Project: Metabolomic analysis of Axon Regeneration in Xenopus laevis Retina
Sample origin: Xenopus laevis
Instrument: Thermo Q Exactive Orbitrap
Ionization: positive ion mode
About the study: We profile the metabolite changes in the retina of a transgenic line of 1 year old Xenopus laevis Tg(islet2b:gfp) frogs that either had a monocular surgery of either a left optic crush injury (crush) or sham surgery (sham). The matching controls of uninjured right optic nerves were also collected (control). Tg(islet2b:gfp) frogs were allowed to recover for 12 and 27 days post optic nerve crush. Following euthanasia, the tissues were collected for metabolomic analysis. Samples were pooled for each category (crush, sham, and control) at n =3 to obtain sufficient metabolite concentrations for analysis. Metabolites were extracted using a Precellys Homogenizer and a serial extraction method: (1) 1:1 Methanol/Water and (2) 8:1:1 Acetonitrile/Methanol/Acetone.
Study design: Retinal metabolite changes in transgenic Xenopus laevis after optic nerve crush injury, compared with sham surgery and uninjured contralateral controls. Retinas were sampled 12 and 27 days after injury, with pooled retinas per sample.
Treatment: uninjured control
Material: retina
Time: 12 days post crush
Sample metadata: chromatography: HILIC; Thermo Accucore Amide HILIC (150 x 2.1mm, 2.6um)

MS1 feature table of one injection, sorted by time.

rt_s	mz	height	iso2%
66	527.2738	4.3e5	-
66	547.3594	4.2e5	-
66	437.2349	4.2e5	-
66	519.3286	4.2e5	-
66	141.1384	4.2e5	-
66	449.2864	4.2e5	-
66	326.3774	4.2e5	-
66	520.3318	4.1e5	-
66	270.2787	4.1e5	-
66	453.2087	4.1e5	-
66	631.2999	4.0e5	-
66	654.3965	4.0e5	31
66	553.3125	3.9e5	-
66	385.2917	3.9e5	-
66	563.3547	3.9e5	-
66	387.0863	3.9e5	-
66	547.3804	3.9e5	-
66	125.1073	3.9e5	-
66	461.3477	3.9e5	-
66	587.2737	3.8e5	-
66	314.3047	3.8e5	-
66	664.4613	3.8e5	-
66	505.3127	3.7e5	-
66	516.2947	3.7e5	-
66	399.2499	3.7e5	-
66	208.1177	3.6e5	-
66	396.3312	3.6e5	-
66	414.2146	3.6e5	-
66	616.4618	3.6e5	-
66	522.3182	3.6e5	30
66	380.3362	3.6e5	-
66	571.2998	3.6e5	-
66	221.0739	3.5e5	-
66	591.3856	3.5e5	-
66	268.2113	3.5e5	-
66	581.3648	3.4e5	-
66	641.3650	3.3e5	-
66	483.2475	3.3e5	-
66	477.3427	3.3e5	-
66	475.3023	3.2e5	-
66	348.3253	3.2e5	-
66	313.3205	3.1e5	-
66	561.3960	3.1e5	-
66	481.2610	3.1e5	-
66	533.3440	3.1e5	-
66	702.5348	3.0e5	-
66	635.4119	3.0e5	-
66	549.3390	3.0e5	-
66	242.2837	3.0e5	-
66	277.1044	2.9e5	-
66	366.3206	2.9e5	-
66	473.2637	2.9e5	-
66	324.1504	2.8e5	-
66	564.3578	2.8e5	-
66	547.2789	2.8e5	-
66	615.3259	2.8e5	-
66	164.0398	2.7e5	-
66	153.1384	2.6e5	-
66	619.4379	2.6e5	-
66	577.3704	2.6e5	-
66	607.3804	2.6e5	-
66	366.2914	2.6e5	-
66	489.3181	2.5e5	-
66	587.4546	2.5e5	-
66	405.0525	2.5e5	-
66	533.3648	2.5e5	-
66	497.2349	2.4e5	-
66	625.3910	2.4e5	-
66	461.2865	2.4e5	-
66	434.3117	2.3e5	-
66	285.2895	2.3e5	-
66	688.5192	2.3e5	-
66	591.4062	2.2e5	-
66	202.1798	2.2e5	-
66	685.3911	2.1e5	-
66	271.2738	2.1e5	-
66	478.2921	2.1e5	-
66	495.0896	2.1e5	-
66	251.1850	2.1e5	-
66	444.3300	2.0e5	-
66	485.3868	2.0e5	-
66	220.0899	2.0e5	-
66	675.3257	2.0e5	-
66	338.2602	1.9e5	-
66	91.0545	1.9e5	-
66	231.1269	1.9e5	-
66	374.3410	1.9e5	-
66	518.3099	1.9e5	-
66	529.4131	1.9e5	-
66	669.4171	1.8e5	-
70	443.3336	1.9e6	-
70	459.3284	1.9e6	-
70	346.3099	1.9e6	-
70	217.1044	1.8e6	-
70	429.3182	1.8e6	-
70	398.2409	1.8e6	-
70	103.0951	1.7e6	-
70	342.3362	1.7e6	-
70	415.3023	1.6e6	-
70	160.1331	1.6e6	-
70	421.3165	1.6e6	-
70	203.1752	1.6e6	-
70	473.3443	1.5e6	-
70	327.0726	1.5e6	-
70	438.3782	1.5e6	-
70	228.2683	1.5e6	-
70	393.2088	1.4e6	-
70	537.3391	1.4e6	-
70	432.2373	1.4e6	-
70	81.0453	1.4e6	-
70	484.3835	1.4e6	-
70	503.3546	1.4e6	-
70	531.3859	1.4e6	-
70	119.1181	1.3e6	-
70	493.3128	1.3e6	-
70	445.3128	1.3e6	-
70	273.1669	1.3e6	-
70	527.2740	1.2e6	32
70	173.1072	1.2e6	-
70	125.1074	1.2e6	-
70	517.3703	1.2e6	-
70	401.2868	1.2e6	-
70	365.1567	1.2e6	-
70	318.2787	1.1e6	-
70	326.3775	1.1e6	-
70	409.1829	1.1e6	-
70	146.9802	1.1e6	-
70	453.1667	1.1e6	-
70	219.0948	1.1e6	-
70	116.1072	1.1e6	-
70	410.3468	1.1e6	-
70	553.3129	1.0e6	-
70	371.0917	1.0e6	-
70	597.3390	1.0e6	-
70	437.2351	1.0e6	-
70	141.1385	9.9e5	-
70	414.3360	9.9e5	-
70	123.0792	9.8e5	-
70	399.3074	9.7e5	-
70	547.3599	9.5e5	-
70	575.4120	9.4e5	-
70	489.3391	9.3e5	-
70	100.1125	9.3e5	-
70	337.1458	9.2e5	-
70	587.2740	9.2e5	-
70	571.3001	9.2e5	-
70	220.0901	9.1e5	-
70	591.3862	9.0e5	-
70	321.1305	8.9e5	-
70	301.0748	8.9e5	-
70	519.3287	8.9e5	-
70	394.3521	8.8e5	-
70	631.3000	8.7e5	-
70	314.3048	8.7e5	-
70	296.2943	8.2e5	-
70	118.0864	8.1e5	-
70	340.3206	8.1e5	-
70	396.3314	8.1e5	-
70	453.2090	8.0e5	-
70	547.3808	8.0e5	-
70	139.1228	7.8e5	-
70	270.2788	7.8e5	-
70	449.2866	7.8e5	-
70	312.2891	7.7e5	-
70	641.3654	7.6e5	-
70	371.2762	7.6e5	-
70	277.1045	7.5e5	-
70	242.2839	7.5e5	-
70	268.2114	7.5e5	-
70	533.3443	7.4e5	-
70	385.2918	7.3e5	-
70	368.3517	7.2e5	-
70	331.2086	7.2e5	-
70	561.3966	7.1e5	-
70	503.3338	7.0e5	-
70	483.2477	7.0e5	-
70	313.3207	6.9e5	-
70	581.3650	6.9e5	-
70	563.3548	6.8e5	-
70	577.3708	6.8e5	-
70	348.3255	6.8e5	-
70	619.4384	6.6e5	-
70	625.3909	6.6e5	-
70	675.3261	6.5e5	-
70	399.2499	6.5e5	-
70	164.0400	6.4e5	-
70	685.3917	6.4e5	-
70	505.3130	6.4e5	-
70	380.3364	6.4e5	-
70	153.1385	6.3e5	-
70	533.3653	6.2e5	-
70	635.4120	6.2e5	-
70	615.3260	6.1e5	-
70	644.4933	6.1e5	-
70	132.0032	6.0e5	-
70	477.3428	6.0e5	-
70	437.1927	5.8e5	-
70	479.3584	5.8e5	-
70	102.1281	5.8e5	-
70	481.2612	5.8e5	-
70	509.2869	5.5e5	-
70	475.3025	5.5e5	-
70	489.3182	5.3e5	-
70	148.9933	5.3e5	-
70	591.4066	5.3e5	-
70	497.2351	5.3e5	-
70	549.3392	5.2e5	-
70	366.3209	5.2e5	-
70	221.0740	5.2e5	-
70	127.1231	5.2e5	-
70	285.2895	5.2e5	-
70	543.2476	5.1e5	-
70	121.9745	5.1e5	-
70	366.2915	5.1e5	-
70	461.2866	5.0e5	-
70	659.3522	5.0e5	-
70	607.3810	4.9e5	-
70	352.3052	4.9e5	-
70	150.1276	4.9e5	-
70	669.4175	4.8e5	-
70	414.2146	4.8e5	-
70	621.3968	4.7e5	-
70	577.3912	4.6e5	-
70	299.3054	4.6e5	-
70	729.4179	4.5e5	-
70	330.3149	4.5e5	-
70	182.1902	4.3e5	-
70	719.3525	4.3e5	-
70	188.1643	4.2e5	-
70	495.0897	4.2e5	-
70	368.4246	4.1e5	-
70	91.0546	4.1e5	-
70	338.2603	4.1e5	-
70	459.3075	4.1e5	-
70	90.9771	4.1e5	-
70	357.2605	4.0e5	-
70	665.4228	4.0e5	-
70	434.3118	3.9e5	-
70	270.3151	3.9e5	-
70	111.0919	3.9e5	-
70	245.1104	3.9e5	-
70	469.3923	3.8e5	-
70	605.4223	3.7e5	-
70	174.1487	3.7e5	-
70	651.4071	3.7e5	-
70	431.2761	3.6e5	-
70	302.2839	3.6e5	-
70	496.4197	3.6e5	-
70	763.3786	3.6e5	-
70	461.2719	3.5e5	-
70	202.1799	3.5e5	-
70	663.4643	3.5e5	-
70	206.0762	3.4e5	-
70	285.3276	3.4e5	-
70	374.3411	3.4e5	-
70	114.1278	3.4e5	-
70	439.2213	3.4e5	-
70	633.2967	3.4e5	-
70	405.2604	3.3e5	-
70	593.3652	3.3e5	-
70	523.3219	3.2e5	-
70	220.0794	3.2e5	-
70	356.3153	3.2e5	-
70	541.2614	3.2e5	-
70	333.1879	3.2e5	-
70	703.3786	3.2e5	-
70	206.0786	3.2e5	-
70	465.2607	3.2e5	-
70	659.5125	3.1e5	-
70	540.4459	3.1e5	-
70	258.2787	3.1e5	-
70	525.2875	3.1e5	-
70	635.4327	3.0e5	-
70	637.3912	3.0e5	-
70	172.1694	3.0e5	-
70	281.1099	3.0e5	-
70	621.4170	2.9e5	-
70	649.4487	2.9e5	-
70	417.2606	2.8e5	-
70	312.3620	2.8e5	-
70	425.3658	2.8e5	-
70	231.1269	2.7e5	-
70	71.0821	2.7e5	-
70	158.1538	2.6e5	-
70	421.2319	2.6e5	-
70	172.9796	2.6e5	-
70	501.3753	2.6e5	-
70	228.2319	2.5e5	-
70	584.4719	2.4e5	-
70	867.5235	2.3e5	-
70	433.2825	2.3e5	-
70	408.3676	2.3e5	-
70	165.0478	2.2e5	-
70	713.4434	2.1e5	-
70	678.4773	2.1e5	-
70	709.4913	2.1e5	-
70	388.0899	2.1e5	-
70	786.4752	2.1e5	-
70	280.2995	2.1e5	-
70	546.3985	2.1e5	-
70	723.4640	1.9e5	-
70	376.2582	1.9e5	-
70	367.1038	1.9e5	-
72	349.2731	1.9e5	-
74	482.4041	1.9e6	-
74	498.3989	1.8e6	-
74	570.4564	1.7e6	-
74	432.2790	1.7e6	-
74	468.3886	1.7e6	-
74	542.4252	1.7e6	-
74	454.3728	1.6e6	-
74	556.4409	1.5e6	-
74	512.4147	1.5e6	-
74	460.2683	1.5e6	-
74	620.4354	1.4e6	-
74	576.4091	1.4e6	-
74	610.3705	1.4e6	34
74	118.1227	1.4e6	-
74	566.3443	1.4e6	32
74	532.3828	1.4e6	-
74	614.4825	1.4e6	-
74	349.1825	1.3e6	-
74	476.3056	1.3e6	-
74	440.3573	1.2e6	-
74	528.4095	1.2e6	-
74	586.4511	1.2e6	-
74	256.1749	1.1e6	-
74	488.3565	1.1e6	-
74	95.0608	1.0e6	-
74	572.4357	1.0e6	-
74	600.4668	1.0e6	-
74	654.3965	9.8e5	29
74	424.3623	9.8e5	-
74	522.3182	8.8e5	-
74	664.4616	8.7e5	-
74	324.1505	8.6e5	-
74	342.3360	8.3e5	-
74	228.2682	8.3e5	-
74	220.0899	7.8e5	-
74	520.3316	7.8e5	-
74	125.1073	7.5e5	-
74	431.2460	7.4e5	-
74	658.5088	7.2e5	-
74	698.4225	7.1e5	24
74	597.3387	7.1e5	-
74	87.0922	7.1e5	-
74	630.4775	7.1e5	-
74	212.1489	7.0e5	-
74	708.4879	6.7e5	-
74	123.0553	6.6e5	-
74	123.0791	6.5e5	-
74	564.3577	6.4e5	-
74	411.1612	6.3e5	-
74	674.5035	6.2e5	-
74	342.1012	6.2e5	-
74	444.3306	6.1e5	-
74	478.2922	6.1e5	-
74	81.0453	6.0e5	-
74	139.1228	5.9e5	-
74	387.0863	5.8e5	-
74	458.1441	5.6e5	-
74	616.4619	5.5e5	-
74	312.2890	5.5e5	-
74	641.3646	5.3e5	-
74	196.2057	5.1e5	-
74	366.2915	4.8e5	-
74	301.2156	4.7e5	-
74	242.2837	4.7e5	-
74	284.2060	4.5e5	-
74	547.3804	4.5e5	-
74	284.3371	4.4e5	-
74	688.5189	4.3e5	-
74	607.3808	4.3e5	-
74	635.4118	4.3e5	-
74	547.2789	4.2e5	-
74	208.1176	4.1e5	-
74	372.2585	4.1e5	-
74	702.5347	4.0e5	-
74	121.0164	3.9e5	-
74	271.2738	3.9e5	-
74	405.0526	3.8e5	-
74	704.5142	3.7e5	-
74	608.3839	3.7e5	-
74	660.4879	3.7e5	-
74	719.3517	3.6e5	-
74	461.3475	3.6e5	-
74	100.1124	3.5e5	-
74	752.5141	3.5e5	-
74	422.3198	3.5e5	-
74	742.4487	3.4e5	-
74	718.5297	3.4e5	-
74	605.4223	3.4e5	-
74	331.2083	3.4e5	-
74	485.3867	3.3e5	-
74	328.2321	3.3e5	-
74	540.4247	3.2e5	-
74	251.1848	3.2e5	-
74	195.1224	3.2e5	-
74	466.4093	3.1e5	-
74	352.1817	3.1e5	-
